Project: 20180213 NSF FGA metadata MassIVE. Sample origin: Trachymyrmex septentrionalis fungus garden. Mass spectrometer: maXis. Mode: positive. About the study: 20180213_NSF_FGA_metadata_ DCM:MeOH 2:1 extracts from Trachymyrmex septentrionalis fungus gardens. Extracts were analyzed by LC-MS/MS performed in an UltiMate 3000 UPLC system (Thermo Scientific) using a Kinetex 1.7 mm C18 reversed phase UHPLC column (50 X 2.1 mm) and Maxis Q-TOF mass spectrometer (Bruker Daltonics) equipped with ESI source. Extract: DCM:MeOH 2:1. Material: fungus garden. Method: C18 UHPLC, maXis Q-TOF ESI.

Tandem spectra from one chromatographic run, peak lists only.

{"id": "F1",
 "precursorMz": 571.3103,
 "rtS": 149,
 "productMz": [115.086,189.119,196.069,213.088,215.134,227.153,230.112,232.124,243.129,287.199,297.192,329.192,461.190,513.139],
 "abundance": [203,121,113,224,474,119,1000,123,396,136,111,132,127,111]}

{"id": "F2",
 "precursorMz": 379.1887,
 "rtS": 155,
 "productMz": [120.067,136.038,157.099,185.093,197.121,199.108,200.108,210.089,227.101,228.108,282.146,324.175,329.179,340.186],
 "abundance": [208,349,857,666,294,316,346,216,1000,292,519,230,251,257]}

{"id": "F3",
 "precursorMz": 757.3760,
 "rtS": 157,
 "productMz": [157.100,227.099,336.651,340.187,366.140,411.180,412.197,485.142,496.287,524.266,573.303,593.302,622.029,671.320],
 "abundance": [380,310,180,208,205,818,200,205,247,1000,263,182,236,177]}

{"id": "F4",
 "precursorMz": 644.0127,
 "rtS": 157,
 "productMz": [117.072,184.105,195.079,212.958,214.081,215.137,229.157,268.116,329.194,366.176,385.152,518.003,519.980,602.019],
 "abundance": [186,257,251,237,173,198,192,208,210,167,212,216,220,1000]}

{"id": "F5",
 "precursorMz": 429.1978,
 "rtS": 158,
 "productMz": [124.041,124.062,142.053,145.057,170.045,181.103,187.072,197.127,198.128,205.082,225.125,227.054,276.958,340.149],
 "abundance": [117,67,80,106,155,63,64,1000,244,375,146,67,61,83]}

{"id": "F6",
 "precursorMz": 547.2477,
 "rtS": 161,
 "productMz": [167.079,213.094,223.071,229.155,230.161,240.098,241.083,322.143,369.137,419.192,483.190,502.233,503.231,547.254],
 "abundance": [260,197,240,1000,316,302,483,192,203,502,217,277,284,979]}

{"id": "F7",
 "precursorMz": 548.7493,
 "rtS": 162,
 "productMz": [167.077,183.153,226.084,229.153,241.080,258.107,295.097,313.106,331.112,369.139,371.157,402.147,419.196,483.182],
 "abundance": [115,113,122,1000,349,139,152,255,171,427,137,127,162,211]}

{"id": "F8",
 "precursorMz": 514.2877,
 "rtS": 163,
 "productMz": [132.101,155.081,159.081,169.134,187.072,197.131,243.132,244.133,256.132,284.127,285.137,383.191,415.225,514.289],
 "abundance": [157,380,196,234,185,190,356,199,194,1000,140,369,797,218]}

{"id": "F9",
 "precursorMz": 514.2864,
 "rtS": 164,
 "productMz": [155.080,169.134,187.073,197.126,214.136,243.134,256.125,284.126,302.128,318.164,355.193,415.215,416.223,514.291],
 "abundance": [737,305,153,413,225,390,332,1000,153,212,186,811,194,374]}

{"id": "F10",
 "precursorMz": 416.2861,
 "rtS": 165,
 "productMz": [122.096,130.062,138.048,170.060,213.135,248.913,251.142,254.175,268.113,285.169,306.104,312.053,363.168,394.046],
 "abundance": [133,141,128,150,219,175,206,136,177,182,1000,138,136,145]}

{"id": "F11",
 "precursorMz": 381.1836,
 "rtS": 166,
 "productMz": [227.167,228.161,247.125,264.125,269.142,273.131,285.130,297.074,326.666,340.160,344.192,354.140,363.163,381.180],
 "abundance": [213,416,331,415,219,267,300,555,294,462,319,1000,221,770]}

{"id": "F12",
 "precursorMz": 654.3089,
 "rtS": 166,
 "productMz": [115.077,115.088,198.122,226.092,226.117,227.121,258.106,259.095,276.117,351.201,356.144,357.140,373.169,622.022],
 "abundance": [108,111,140,102,640,149,102,112,167,97,373,93,1000,119]}

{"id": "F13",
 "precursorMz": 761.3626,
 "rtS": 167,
 "productMz": [140.065,164.044,233.119,405.077,441.187,464.732,475.194,508.619,602.948,621.361,622.030,655.244,747.910,761.355],
 "abundance": [159,160,169,147,147,151,179,157,171,189,171,191,171,1000]}

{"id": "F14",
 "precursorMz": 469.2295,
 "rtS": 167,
 "productMz": [138.056,183.083,195.074,212.076,213.091,215.124,227.103,229.154,230.158,240.139,259.080,292.133,327.133,384.210],
 "abundance": [68,61,242,61,136,97,93,1000,142,66,77,68,70,62]}

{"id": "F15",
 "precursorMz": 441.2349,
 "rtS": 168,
 "productMz": [140.070,140.086,141.906,183.151,185.091,188.103,195.078,199.109,211.147,229.152,230.157,266.118,364.209,435.128],
 "abundance": [255,109,102,164,114,118,157,99,117,1000,475,154,102,116]}

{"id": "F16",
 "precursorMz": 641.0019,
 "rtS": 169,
 "productMz": [222.108,278.060,320.978,325.128,367.219,420.039,435.178,573.054,601.919,602.021,603.021,619.969,639.296,640.997],
 "abundance": [174,112,113,123,130,127,130,127,139,1000,230,118,162,249]}

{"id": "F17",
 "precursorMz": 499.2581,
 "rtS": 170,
 "productMz": [110.066,116.070,217.117,266.130,296.160,297.147,311.211,314.170,315.173,322.173,346.157,364.168,474.209,475.197],
 "abundance": [292,320,955,169,206,195,186,407,277,209,183,173,1000,214]}

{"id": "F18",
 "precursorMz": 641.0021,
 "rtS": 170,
 "productMz": [159.069,244.136,286.160,405.681,440.195,478.712,502.704,506.141,568.303,584.255,602.017,603.031,603.069,618.990],
 "abundance": [223,321,228,333,209,251,300,205,205,233,1000,281,223,226]}

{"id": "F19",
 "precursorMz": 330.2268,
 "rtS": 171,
 "productMz": [108.093,116.106,123.118,124.115,173.130,195.022,225.069,249.092,266.154,270.073,272.109,303.111,316.124,330.223],
 "abundance": [121,1000,311,120,238,145,132,155,177,124,157,129,155,251]}

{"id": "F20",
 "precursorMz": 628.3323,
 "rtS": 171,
 "productMz": [175.094,186.122,187.124,214.116,222.124,240.050,243.135,256.135,284.123,300.092,318.164,400.158,415.219,416.225],
 "abundance": [153,517,228,207,175,156,529,203,1000,162,166,177,603,327]}

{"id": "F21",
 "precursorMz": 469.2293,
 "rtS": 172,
 "productMz": [148.080,167.082,181.098,183.148,195.079,207.124,211.141,213.087,229.155,230.158,231.159,241.081,255.098,338.136],
 "abundance": [41,43,71,48,150,40,68,193,1000,187,80,85,62,86]}

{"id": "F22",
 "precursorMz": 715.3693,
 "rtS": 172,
 "productMz": [138.056,295.096,296.091,313.108,315.108,331.116,332.125,333.121,378.131,394.090,491.232,507.174,508.180,509.188],
 "abundance": [80,759,90,989,88,1000,167,87,97,124,82,713,79,85]}

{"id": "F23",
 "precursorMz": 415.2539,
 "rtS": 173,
 "productMz": [116.071,120.061,123.113,127.084,129.107,133.085,172.049,202.104,216.123,261.060,273.037,284.027,311.196,344.064],
 "abundance": [117,124,136,106,113,297,118,1000,303,161,159,103,121,121]}

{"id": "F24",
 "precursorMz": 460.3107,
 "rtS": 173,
 "productMz": [209.088,215.197,263.103,278.155,306.108,341.683,350.128,364.062,377.185,409.037,411.190,415.250,419.178,425.032],
 "abundance": [178,158,176,171,254,164,1000,158,174,169,178,201,176,155]}

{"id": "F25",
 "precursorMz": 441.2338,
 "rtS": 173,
 "productMz": [120.075,132.104,140.070,167.082,183.144,185.091,186.096,195.077,217.118,229.155,230.160,231.155,438.233,439.237],
 "abundance": [49,36,76,123,61,101,37,45,50,1000,107,36,175,89]}

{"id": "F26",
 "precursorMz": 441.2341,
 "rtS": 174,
 "productMz": [98.064,140.071,169.092,185.090,195.079,197.127,213.087,217.115,229.155,230.073,230.158,292.128,438.241,439.236],
 "abundance": [36,134,49,160,83,107,50,38,1000,36,165,36,237,123]}

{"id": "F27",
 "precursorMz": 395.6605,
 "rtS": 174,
 "productMz": [113.067,125.068,131.079,170.011,201.016,225.019,266.110,301.096,311.075,316.202,328.085,333.197,334.202,388.128],
 "abundance": [623,508,477,479,808,723,1000,845,885,549,497,647,804,972]}

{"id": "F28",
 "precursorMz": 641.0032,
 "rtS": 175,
 "productMz": [137.077,217.116,226.116,243.130,295.169,396.157,415.225,431.188,452.103,472.241,507.733,551.458,602.024,632.504],
 "abundance": [316,320,546,361,377,463,364,335,335,438,393,364,1000,339]}

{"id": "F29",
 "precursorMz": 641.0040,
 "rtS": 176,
 "productMz": [147.076,228.130,230.123,263.078,270.169,406.044,415.221,416.210,448.775,455.172,595.234,602.029,603.021,640.998],
 "abundance": [110,134,116,114,160,115,281,125,146,119,115,1000,202,222]}

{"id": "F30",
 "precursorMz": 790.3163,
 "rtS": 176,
 "productMz": [227.043,301.089,343.162,353.097,357.109,365.085,369.103,388.137,444.108,457.120,690.217,717.318,772.305,790.315],
 "abundance": [79,137,79,84,101,92,76,117,93,582,108,91,147,1000]}
